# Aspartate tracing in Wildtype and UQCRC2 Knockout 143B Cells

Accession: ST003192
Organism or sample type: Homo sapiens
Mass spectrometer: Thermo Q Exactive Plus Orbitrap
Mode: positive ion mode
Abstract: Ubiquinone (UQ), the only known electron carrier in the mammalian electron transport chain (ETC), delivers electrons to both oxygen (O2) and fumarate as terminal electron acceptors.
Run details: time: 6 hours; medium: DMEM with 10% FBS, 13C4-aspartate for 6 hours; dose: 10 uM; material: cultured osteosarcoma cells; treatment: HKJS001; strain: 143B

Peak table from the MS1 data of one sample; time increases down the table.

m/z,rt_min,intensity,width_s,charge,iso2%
117.960,4.49,4.9e4,49,-,-
352.305,4.49,4.9e4,155,-,-
304.190,4.49,4.6e4,74,-,-
176.143,4.49,4.6e4,352,-,-
295.226,4.49,4.3e4,42,-,-
280.055,4.49,4.0e4,14,-,-
147.080,4.49,3.3e4,12,-,-
206.154,4.49,3.1e4,12,-,-
324.091,4.52,1.8e5,26,-,-
220.152,4.52,1.2e5,22,-,-
245.117,4.52,8.7e4,20,-,-
369.149,4.52,7.3e4,26,-,-
274.216,4.52,5.1e4,124,-,-
393.297,4.52,4.9e4,74,-,-
214.159,4.52,4.1e4,19,-,-
264.081,4.54,1.2e5,27,-,-
142.086,4.54,1.1e5,75,-,-
98.024,4.54,8.4e4,13,-,-
115.087,4.54,7.8e4,22,-,-
220.085,4.54,7.5e4,14,-,-
444.404,4.54,7.2e4,12,-,-
204.138,4.54,5.3e4,78,-,-
227.128,4.54,3.5e4,16,-,-
124.076,4.57,1.6e5,29,-,-
205.086,4.57,1.2e5,296,-,-
461.197,4.57,7.1e4,22,-,-
483.192,4.57,5.6e4,19,-,-
186.149,4.57,4.8e4,92,-,-
174.124,4.57,3.5e4,10,-,-
165.091,4.57,3.5e4,17,-,-
237.163,4.59,1.2e5,126,-,-
220.010,4.59,8.7e4,25,-,-
228.103,4.59,8.1e4,19,-,-
171.100,4.59,7.3e4,19,-,-
168.138,4.59,6.5e4,298,-,-
492.272,4.59,6.4e4,16,-,-
168.123,4.59,5.7e4,25,-,-
319.222,4.59,5.4e4,22,-,-
317.064,4.59,5.1e4,12,-,-
663.452,4.59,4.7e4,133,-,-
447.213,4.61,1.7e5,20,-,-
116.034,4.61,1.3e5,22,-,-
160.097,4.61,1.3e5,20,-,-
283.113,4.61,6.2e4,20,-,-
260.193,4.61,5.0e4,89,-,-
171.116,4.61,4.6e4,14,-,-
611.184,4.61,4.4e4,9,-,-
287.080,4.61,3.7e4,36,-,-
174.112,4.64,2.2e5,26,-,-
156.102,4.64,1.7e5,32,-,-
203.121,4.64,1.0e5,13,-,-
352.182,4.64,9.7e4,12,-,-
469.196,4.64,7.8e4,14,-,-
112.076,4.64,6.7e4,182,-,-
191.085,4.64,6.4e4,14,-,-
256.175,4.64,5.0e4,52,-,-
141.102,4.64,3.9e4,13,-,-
370.153,4.64,3.3e4,14,-,-
157.170,4.66,2.3e5,52,-,-
453.187,4.66,2.1e5,25,-,-
213.138,4.66,1.5e5,10,-,-
230.173,4.66,5.8e4,12,-,-
192.102,4.66,5.6e4,51,-,-
151.086,4.66,5.2e4,52,-,-
159.157,4.66,4.9e4,13,-,-
260.071,4.66,4.3e4,12,-,-
332.185,4.66,4.1e4,10,-,-
124.041,4.66,3.5e4,14,-,-
405.199,4.66,3.2e4,10,-,-
223.125,4.69,1.1e5,19,-,-
237.086,4.69,1.0e5,17,-,-
475.169,4.69,7.0e4,29,-,-
202.122,4.69,4.9e4,44,-,-
124.040,4.69,4.6e4,65,-,-
333.176,4.69,4.5e4,6,-,-
383.217,4.71,1.1e5,266,-,-
115.063,4.71,1.0e5,14,-,-
161.096,4.71,1.0e5,407,-,-
200.201,4.71,8.5e4,256,-,-
166.076,4.71,8.4e4,16,-,-
346.073,4.71,4.8e4,23,-,-
120.075,4.73,1.6e5,14,-,-
259.077,4.73,8.0e4,23,-,-
146.117,4.73,7.6e4,22,-,-
136.048,4.73,6.7e4,12,-,-
270.214,4.73,6.5e4,134,-,-
407.166,4.73,4.5e4,10,-,-
173.156,4.73,4.0e4,26,-,-
325.153,4.76,1.5e5,13,-,-
215.139,4.76,9.6e4,26,-,-
227.139,4.76,5.7e4,57,-,-
458.383,4.76,4.9e4,17,-,-
147.055,4.76,4.8e4,65,-,-
206.154,4.76,4.8e4,19,-,-
225.138,4.76,4.0e4,10,-,-
166.078,4.78,2.3e5,12,-,-
137.046,4.78,9.6e4,14,-,-
113.071,4.78,6.7e4,317,-,-
154.086,4.78,6.1e4,210,-,-
131.070,4.78,5.9e4,74,-,-
229.082,4.78,5.5e4,17,-,-
134.060,4.78,4.6e4,17,-,-
215.102,4.78,4.5e4,20,-,-
149.020,4.78,4.5e4,35,-,-
138.066,4.78,4.4e4,20,-,-
158.117,4.81,2.4e5,19,-,-
144.081,4.81,1.7e5,16,-,-
353.116,4.81,1.2e5,26,-,-
732.551,4.81,7.1e4,26,-,-
180.138,4.81,5.7e4,355,-,-
89.073,4.81,4.0e4,62,-,-
125.082,4.81,3.8e4,14,-,-
241.154,4.83,1.7e5,68,-,-
387.084,4.83,8.3e4,14,-,-
86.006,4.83,7.1e4,36,-,-
82.066,4.83,4.2e4,22,-,-
121.078,4.85,2.2e5,13,-,-
178.086,4.85,1.0e5,35,-,-
518.213,4.85,9.5e4,10,1,-
188.068,4.85,8.6e4,12,-,-
148.076,4.85,7.5e4,22,-,-
421.137,4.85,7.2e4,17,-,-
734.567,4.85,6.9e4,22,-,-
548.296,4.85,6.7e4,12,-,-
92.058,4.85,6.7e4,23,-,-
147.080,4.85,4.7e4,22,-,-
109.065,4.85,4.7e4,46,-,-
217.118,4.85,4.7e4,12,-,-
137.060,4.85,4.6e4,16,-,-
151.075,4.85,4.1e4,19,-,-
198.149,4.85,3.9e4,17,-,-
281.247,4.85,2.8e4,7,-,-
190.086,4.88,1.9e5,14,-,-
93.070,4.88,1.7e5,14,-,-
167.083,4.88,1.6e5,16,-,-
102.047,4.88,1.2e5,12,-,-
114.055,4.88,1.2e5,42,-,-
536.394,4.88,1.0e5,13,-,-
277.199,4.88,9.9e4,142,-,-
119.073,4.88,9.8e4,14,-,-
209.068,4.88,8.4e4,16,-,-
404.217,4.88,8.3e4,13,-,-
132.066,4.88,5.5e4,45,-,-
229.154,4.88,5.3e4,17,-,-
138.055,4.88,5.2e4,195,-,-
786.598,4.88,5.2e4,17,-,-
235.205,4.88,5.0e4,104,-,-
199.175,4.88,4.3e4,13,-,-
234.083,4.88,4.2e4,7,-,-
127.112,4.88,3.8e4,22,-,-
120.084,4.90,2.0e5,16,-,-
166.092,4.90,1.9e5,14,-,-
105.070,4.90,1.4e5,16,-,-
193.095,4.90,1.3e5,20,-,-
409.066,4.90,9.7e4,12,-,-
166.073,4.90,7.6e4,12,-,-
267.195,4.90,5.2e4,204,-,-
244.063,4.90,5.1e4,12,-,-
161.111,4.90,4.8e4,54,-,-
261.121,4.90,4.8e4,101,-,-
399.143,4.90,4.8e4,17,-,-
231.134,4.90,3.8e4,23,-,-
163.123,4.90,3.4e4,19,-,-
215.094,4.93,1.1e5,78,-,-
200.092,4.93,1.0e5,16,-,-
187.108,4.93,6.3e4,17,-,-
222.148,4.93,5.1e4,48,-,-
122.096,4.93,4.9e4,33,-,-
212.063,4.93,4.5e4,12,-,-
233.914,4.93,3.8e4,13,-,-
212.164,4.93,3.7e4,22,-,-
210.028,4.93,3.6e4,12,-,-
276.144,4.95,6.0e4,20,-,-
174.076,4.95,4.4e4,17,-,-
758.567,4.95,3.6e4,9,-,-
335.279,4.95,3.2e4,13,-,-
345.086,4.97,2.2e5,22,-,-
126.066,4.97,6.9e4,48,-,-
74.099,4.97,4.6e4,13,-,-
134.060,4.97,3.5e4,19,-,-
338.341,4.97,3.3e4,25,-,-
144.065,5.00,9.9e4,33,-,-
294.154,5.00,6.5e4,25,-,-
216.123,5.00,5.9e4,54,-,-
156.065,5.02,1.5e5,17,-,-
227.154,5.02,4.0e4,20,-,-
290.134,5.02,3.5e4,10,-,-
137.025,5.02,3.4e4,16,-,-
226.180,5.05,4.3e4,52,-,-
429.278,5.05,4.0e4,39,-,-
393.297,5.05,3.9e4,20,-,-
352.305,5.05,3.8e4,22,-,-
139.098,5.07,1.4e5,16,-,-
346.090,5.07,6.4e4,22,-,-
304.190,5.07,4.1e4,17,-,-
212.033,5.07,3.9e4,9,-,-
141.066,5.10,2.3e5,16,-,-
164.067,5.10,4.7e4,22,-,-
137.107,5.10,3.8e4,7,-,-
208.064,5.12,7.3e4,15,-,-
128.954,5.12,6.2e4,12,-,-
127.123,5.12,6.0e4,65,-,-
220.169,5.12,2.8e4,7,-,-
134.071,5.12,2.8e4,13,-,-
229.170,5.14,2.0e5,12,-,-
203.121,5.14,8.2e4,13,-,-
258.196,5.14,7.8e4,17,-,-
170.165,5.14,6.3e4,33,-,-
141.138,5.14,6.2e4,13,-,-
256.169,5.14,5.9e4,10,-,-
245.164,5.14,5.2e4,9,-,-
105.111,5.14,5.2e4,15,-,-
153.139,5.14,5.1e4,16,-,-
200.164,5.14,5.1e4,44,-,-
197.165,5.14,5.1e4,16,-,-
282.279,5.14,4.5e4,44,-,-
308.279,5.14,4.5e4,41,-,-
242.284,5.14,3.7e4,19,-,-
235.913,5.14,3.4e4,10,-,-
217.106,5.14,3.2e4,9,-,-
165.091,5.14,2.7e4,7,-,-
262.165,5.17,1.3e5,19,-,-
120.102,5.17,1.0e5,35,-,-
213.112,5.17,3.9e4,17,-,-
458.383,5.17,2.7e4,10,-,-
132.096,5.19,8.0e4,4,-,-
284.961,5.19,5.5e4,13,-,-
171.141,5.19,4.4e4,23,-,-
255.231,5.19,3.4e4,13,-,-
268.139,5.19,3.4e4,19,-,-
304.175,5.19,3.2e4,25,-,-
98.060,5.19,2.9e4,13,-,-
148.097,5.22,1.1e5,19,-,-
132.095,5.22,9.4e4,19,-,-
168.123,5.22,4.6e4,41,-,-
209.154,5.22,3.5e4,19,-,-
230.248,5.22,3.0e4,16,-,-
446.167,5.24,7.7e4,94,-,-
99.056,5.24,5.3e4,28,-,-
136.084,5.24,3.0e4,13,-,-
461.138,5.27,1.1e5,59,-,-
260.124,5.27,5.9e4,19,-,-
256.175,5.27,3.8e4,23,-,-
212.195,5.27,2.8e4,19,-,-
132.096,5.29,2.4e5,12,-,-
137.046,5.29,2.3e5,17,-,-
203.102,5.29,1.8e5,16,-,-
236.124,5.29,1.1e5,36,-,-
183.113,5.29,7.2e4,13,-,-
212.111,5.29,5.7e4,7,-,-
136.076,5.29,5.1e4,31,-,-
257.149,5.29,5.0e4,23,-,-
335.279,5.29,4.9e4,7,-,-
732.551,5.29,4.8e4,9,-,-
105.074,5.29,3.7e4,12,-,-
447.160,5.29,3.6e4,30,-,-
199.096,5.29,3.6e4,26,-,-
82.066,5.29,3.5e4,29,-,-
209.092,5.31,1.5e5,16,-,-
192.065,5.31,8.4e4,15,-,-
387.153,5.31,6.5e4,28,-,-
270.074,5.31,6.2e4,25,-,-
210.079,5.31,5.3e4,17,-,-
421.199,5.31,4.8e4,17,-,-
703.573,5.31,4.3e4,19,-,-
319.116,5.34,1.4e5,30,-,-
186.076,5.34,1.2e5,17,-,-
326.192,5.34,9.8e4,23,-,-
552.185,5.34,4.4e4,26,-,-
147.080,5.34,4.4e4,22,-,-
332.185,5.34,3.5e4,23,-,-
759.220,5.34,3.4e4,25,-,-
200.128,5.34,3.1e4,35,-,-
176.066,5.36,2.1e5,32,-,-
229.170,5.36,1.9e5,16,-,-
134.106,5.36,1.4e5,16,-,-
133.099,5.36,1.3e5,16,-,-
222.116,5.36,8.6e4,19,-,-
140.070,5.36,6.5e4,26,-,-
758.567,5.36,4.8e4,10,-,-
343.093,5.36,4.7e4,26,-,-
105.111,5.36,4.7e4,12,-,-
132.052,5.36,4.5e4,13,-,-
173.128,5.36,4.3e4,14,-,-
391.283,5.36,4.3e4,45,-,-
202.122,5.36,3.6e4,20,-,-
212.116,5.36,3.2e4,13,-,-
211.994,5.36,3.2e4,13,-,-
212.105,5.39,2.3e5,49,-,-
760.584,5.39,1.5e5,36,-,-
416.260,5.39,1.4e5,17,1,-
212.081,5.39,8.9e4,45,-,-
272.147,5.39,7.1e4,38,-,-
438.242,5.39,5.0e4,22,-,-
186.221,5.39,4.6e4,32,-,-
422.184,5.39,4.5e4,15,-,-
611.184,5.39,4.4e4,39,-,-
246.145,5.39,3.7e4,12,-,-
214.085,5.39,3.3e4,12,-,-
423.182,5.41,2.0e5,57,-,-
144.102,5.41,1.7e5,23,-,-
228.098,5.41,1.7e5,17,-,-
341.098,5.41,1.2e5,32,-,-
204.112,5.41,9.3e4,12,-,-
212.078,5.41,7.4e4,39,-,-
210.112,5.41,5.7e4,84,-,-
115.123,5.41,4.3e4,14,-,-
410.183,5.41,3.9e4,19,-,-
190.107,5.43,2.0e5,119,-,-
213.138,5.43,1.2e5,16,-,-
157.061,5.43,8.5e4,12,-,-
786.598,5.43,6.0e4,36,-,-
128.143,5.43,5.2e4,20,-,-
734.566,5.43,4.7e4,30,-,-
198.149,5.43,4.5e4,14,-,-
153.138,5.43,4.4e4,14,-,-
304.190,5.43,4.2e4,19,-,-
496.253,5.43,3.9e4,14,-,-
227.154,5.43,3.8e4,9,-,-
75.094,5.43,3.5e4,26,-,-
132.089,5.46,1.0e5,29,-,-
126.091,5.46,9.1e4,215,-,-
124.041,5.46,4.0e4,32,-,-
161.132,5.46,4.0e4,23,-,-
213.112,5.46,4.0e4,12,-,-
205.120,5.48,6.5e4,13,-,-
223.169,5.48,4.7e4,13,-,-
176.093,5.48,4.3e4,13,-,-
348.174,5.48,4.2e4,25,-,-
212.164,5.48,4.2e4,7,-,-
151.112,5.48,4.1e4,38,-,-
164.070,5.48,3.9e4,12,-,-
141.102,5.48,3.7e4,16,-,-
255.195,5.48,3.7e4,16,-,-
130.162,5.48,2.9e4,12,-,-
85.029,5.51,1.7e5,17,-,-
205.121,5.51,6.8e4,14,-,-
221.092,5.51,6.1e4,26,-,-
212.128,5.51,5.4e4,19,-,-
300.120,5.51,4.7e4,14,-,-
249.185,5.51,4.5e4,83,-,-
137.060,5.51,3.3e4,13,-,-
209.154,5.51,3.2e4,12,-,-
174.124,5.51,2.9e4,13,-,-
145.049,5.53,7.3e4,17,-,-
143.154,5.53,6.2e4,57,-,-
488.394,5.53,5.9e4,42,-,-
182.117,5.53,5.2e4,57,-,-
214.159,5.53,4.6e4,12,-,-
129.070,5.53,3.7e4,48,-,-
95.049,5.53,3.5e4,14,-,-
125.082,5.53,2.8e4,12,-,-
76.076,5.56,2.0e5,16,-,-
212.103,5.56,1.8e5,54,-,-
204.131,5.56,9.3e4,16,-,-
127.075,5.56,4.4e4,9,-,-
286.958,5.56,4.2e4,45,-,-
170.093,5.56,3.2e4,10,-,-
365.158,5.58,1.0e5,30,-,-
324.216,5.58,4.1e4,17,-,-
154.086,5.60,6.4e4,141,-,-
126.055,5.60,4.8e4,52,-,-
124.040,5.60,4.6e4,30,-,-
274.216,5.60,3.5e4,12,-,-
226.107,5.60,3.4e4,14,-,-
185.128,5.60,3.3e4,16,-,-
287.080,5.60,3.3e4,12,-,-
201.087,5.63,1.1e5,20,-,-
152.057,5.63,6.1e4,12,-,-
321.111,5.63,5.9e4,29,-,-
115.095,5.63,5.6e4,176,-,-
217.107,5.63,3.6e4,9,-,-
759.220,5.63,3.5e4,13,-,-
601.332,5.63,3.3e4,12,-,-
502.409,5.65,1.7e5,35,1,-
106.086,5.65,1.4e5,17,-,-
202.071,5.65,1.3e5,16,-,-
514.311,5.65,7.6e4,33,-,-
137.096,5.65,6.1e4,116,-,-
212.111,5.65,5.8e4,16,-,-
422.183,5.65,4.9e4,14,-,-
195.138,5.65,4.3e4,14,-,-
105.074,5.65,3.1e4,14,-,-
125.096,5.65,3.0e4,23,-,-
257.053,5.68,1.3e5,14,-,-
277.061,5.68,1.3e5,16,-,-
298.154,5.68,8.4e4,17,-,-
270.214,5.68,5.8e4,171,-,-
172.156,5.68,3.8e4,17,-,-
90.018,5.68,3.5e4,10,-,-
284.961,5.68,3.5e4,12,-,-
132.098,5.70,1.9e5,10,-,-
80.050,5.70,1.6e5,38,-,-
370.233,5.70,1.1e5,35,-,-
90.055,5.70,6.3e4,30,-,-
421.199,5.70,4.6e4,14,-,-
174.112,5.70,4.6e4,132,-,-
173.128,5.70,4.5e4,12,-,-
385.101,5.70,4.4e4,12,-,-
135.117,5.70,4.1e4,13,-,-
